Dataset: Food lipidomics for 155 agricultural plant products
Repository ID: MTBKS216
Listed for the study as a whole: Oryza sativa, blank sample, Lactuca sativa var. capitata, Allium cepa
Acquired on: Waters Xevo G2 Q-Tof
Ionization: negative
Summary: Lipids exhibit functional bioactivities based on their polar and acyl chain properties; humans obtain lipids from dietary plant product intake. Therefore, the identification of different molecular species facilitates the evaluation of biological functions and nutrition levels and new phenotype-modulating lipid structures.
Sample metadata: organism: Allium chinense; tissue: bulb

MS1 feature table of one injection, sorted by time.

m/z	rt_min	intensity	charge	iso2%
231.935	10.58	3.1e2	-	-
492.109	10.58	2.6e2	-	-
134.033	10.58	2.1e2	-	-
182.838	10.58	2.5e2	-	-
219.841	10.59	5.5e2	-	-
146.965	10.59	4.8e2	-	-
671.469	10.59	6.6e2	1	-
255.824	10.59	2.4e2	-	-
159.976	10.59	2.3e2	-	-
139.055	10.59	2.1e2	-	-
219.847	10.60	5.5e2	-	-
146.879	10.60	2.0e2	-	-
485.292	10.60	4.9e2	-	-
130.037	10.60	2.3e2	-	-
671.445	10.61	3.0e2	-	-
146.967	10.61	6.6e2	-	-
698.487	10.61	3.4e2	-	-
119.946	10.61	2.3e2	-	-
127.050	10.61	2.3e2	-	-
697.480	10.61	3.3e2	-	-
199.806	10.61	2.5e2	-	-
324.717	10.61	2.5e2	-	-
674.492	10.61	2.2e2	-	-
169.876	10.62	4.5e2	-	-
142.880	10.62	4.1e2	-	-
123.058	10.62	3.0e2	-	-
101.933	10.62	2.6e2	-	-
137.027	10.64	2.4e2	-	-
696.471	10.65	4.3e2	-	-
231.933	10.65	3.6e2	-	-
146.964	10.66	6.5e2	-	-
156.061	10.66	3.4e2	-	-
148.051	10.66	3.2e2	-	-
257.821	10.66	3.2e2	-	-
137.034	10.66	2.5e2	-	-
187.944	10.66	2.5e2	-	-
221.846	10.67	5.2e2	-	-
697.475	10.67	2.2e2	-	-
432.624	10.67	2.2e2	-	-
139.007	10.67	1.8e2	-	-
113.001	10.68	2.6e2	-	-
124.053	10.68	2.4e2	-	-
255.825	10.68	4.0e2	-	-
119.946	10.68	1.9e2	-	-
142.883	10.69	5.6e2	-	-
695.459	10.69	4.9e2	-	-
319.224	10.69	1.8e2	-	-
322.716	10.70	5.7e2	-	-
123.055	10.70	3.2e2	-	-
195.812	10.71	6.6e2	-	-
182.837	10.71	2.4e2	-	-
187.941	10.71	2.2e2	-	-
695.474	10.72	4.1e2	-	-
190.887	10.72	5.8e2	-	-
199.804	10.72	4.1e2	-	-
320.714	10.73	3.7e2	-	-
187.943	10.74	5.4e2	-	-
231.937	10.74	2.6e2	-	-
106.041	10.75	2.8e2	-	-
673.491	10.75	2.5e2	-	-
699.500	10.75	3.5e2	-	-
199.804	10.76	2.2e2	-	-
120.055	10.76	1.8e2	-	-
159.978	10.76	2.8e2	-	-
124.053	10.76	2.6e2	-	-
671.465	10.77	6.5e2	-	-
318.723	10.77	4.2e2	-	-
322.720	10.77	4.6e2	-	-
696.461	10.77	2.7e2	-	-
697.480	10.77	2.5e2	-	-
197.811	10.78	6.0e2	-	-
179.865	10.78	3.1e2	-	-
673.471	10.78	2.8e2	-	-
148.050	10.78	2.0e2	-	-
142.880	10.78	4.2e2	-	-
195.813	10.79	5.4e2	-	-
428.648	10.79	5.5e2	-	-
492.104	10.80	2.6e2	-	-
673.481	10.80	3.9e2	-	-
216.933	10.81	2.4e2	-	-
156.983	10.81	1.8e2	-	-
320.718	10.82	6.5e2	-	-
162.893	10.82	2.8e2	-	-
157.933	10.82	2.4e2	-	-
121.040	10.82	2.3e2	-	-
101.935	10.83	3.4e2	-	-
671.468	10.83	5.3e2	-	-
199.805	10.83	2.8e2	-	-
106.040	10.84	2.3e2	-	-
191.021	10.84	1.8e2	-	-
187.939	10.85	1.9e2	-	-
138.022	10.85	3.9e2	-	-
672.472	10.85	2.0e2	-	-
243.901	10.85	6.0e2	-	-
697.475	10.85	2.3e2	-	-
221.843	10.86	4.7e2	-	-
187.943	10.86	2.4e2	-	-
320.720	10.86	4.5e2	-	-
485.286	10.86	3.4e2	-	-
673.477	10.86	3.0e2	-	-
123.057	10.86	2.5e2	-	-
139.010	10.87	2.2e2	-	-
119.947	10.88	4.5e2	-	-
157.929	10.88	2.1e2	-	-
322.716	10.89	5.6e2	-	-
146.970	10.89	4.0e2	-	-
697.469	10.90	6.8e2	-	-
320.715	10.90	4.0e2	-	-
197.811	10.90	6.2e2	-	-
695.459	10.92	3.7e2	-	-
324.712	10.92	3.2e2	-	-
133.041	10.92	2.3e2	-	-
261.894	10.93	1.9e2	-	-
146.967	10.93	5.2e2	-	-
142.884	10.93	4.5e2	-	-
137.035	10.93	2.3e2	-	-
299.202	10.94	6.1e2	-	-
695.474	10.94	3.6e2	-	-
199.805	10.94	2.9e2	-	-
201.957	10.94	4.2e2	-	-
243.899	10.94	3.3e2	-	-
159.894	10.94	2.2e2	-	-
697.483	10.95	4.4e2	-	-
157.935	10.95	2.2e2	-	-
199.810	10.95	2.1e2	-	-
195.816	10.96	4.7e2	-	-
671.468	10.96	4.8e2	-	-
231.935	10.96	3.6e2	-	-
696.480	10.96	2.7e2	-	-
673.482	10.97	3.3e2	-	-
219.844	10.98	5.6e2	-	-
106.042	10.98	2.9e2	-	-
124.053	10.99	4.8e2	-	-
144.926	10.99	2.8e2	-	-
115.920	10.99	2.0e2	-	-
322.715	10.99	5.1e2	-	-
320.715	10.99	3.5e2	-	-
324.715	11.00	2.6e2	-	-
200.862	11.00	2.3e2	-	-
695.467	11.00	4.0e2	-	-
144.882	11.01	4.5e2	-	-
157.932	11.01	1.9e2	-	-
204.932	11.01	2.8e2	-	-
300.205	11.01	2.1e2	-	-
494.106	11.01	2.0e2	-	-
127.053	11.01	1.9e2	-	-
136.053	11.01	1.8e2	-	-
699.493	11.02	2.0e2	-	-
672.466	11.02	5.1e2	-	-
146.969	11.03	3.3e2	-	-
187.939	11.03	2.8e2	-	-
255.823	11.03	3.6e2	-	-
107.025	11.03	3.1e2	-	-
288.755	11.03	3.0e2	-	-
146.879	11.03	1.9e2	-	-
320.720	11.04	6.3e2	-	-
671.471	11.05	5.4e2	-	-
261.892	11.05	2.4e2	-	-
199.804	11.05	4.3e2	-	-
299.203	11.06	6.6e2	-	-
101.936	11.06	4.9e2	-	-
123.059	11.06	3.0e2	-	-
322.713	11.07	4.0e2	-	-
221.845	11.07	3.7e2	-	-
300.204	11.07	2.9e2	-	-
201.955	11.07	6.9e2	-	-
195.810	11.07	5.6e2	-	-
257.821	11.07	3.0e2	-	-
697.479	11.07	2.4e2	-	-
255.823	11.07	2.3e2	-	-
673.491	11.08	2.2e2	-	-
696.464	11.09	2.6e2	-	-
148.052	11.10	4.2e2	-	-
138.024	11.10	6.5e2	-	-
197.808	11.10	6.1e2	-	-
671.472	11.11	5.8e2	1	-
261.894	11.11	2.2e2	-	-
697.490	11.11	2.5e2	-	-
219.845	11.12	6.2e2	-	-
199.807	11.12	3.4e2	-	-
182.861	11.12	1.8e2	-	-
221.841	11.12	3.9e2	-	-
324.719	11.12	2.4e2	-	-
199.805	11.13	2.3e2	-	-
162.897	11.13	2.4e2	-	-
121.044	11.13	1.8e2	-	-
255.820	11.14	2.2e2	-	-
134.897	11.14	2.1e2	-	-
195.812	11.15	4.0e2	-	-
261.891	11.15	2.3e2	-	-
185.913	11.15	1.9e2	-	-
219.844	11.15	4.8e2	-	-
139.008	11.15	2.1e2	-	-
146.966	11.15	6.6e2	-	-
157.934	11.15	2.5e2	-	-
134.033	11.17	5.0e2	-	-
109.038	11.17	4.3e2	-	-
696.466	11.17	3.7e2	-	-
318.717	11.17	3.0e2	-	-
106.042	11.17	2.6e2	-	-
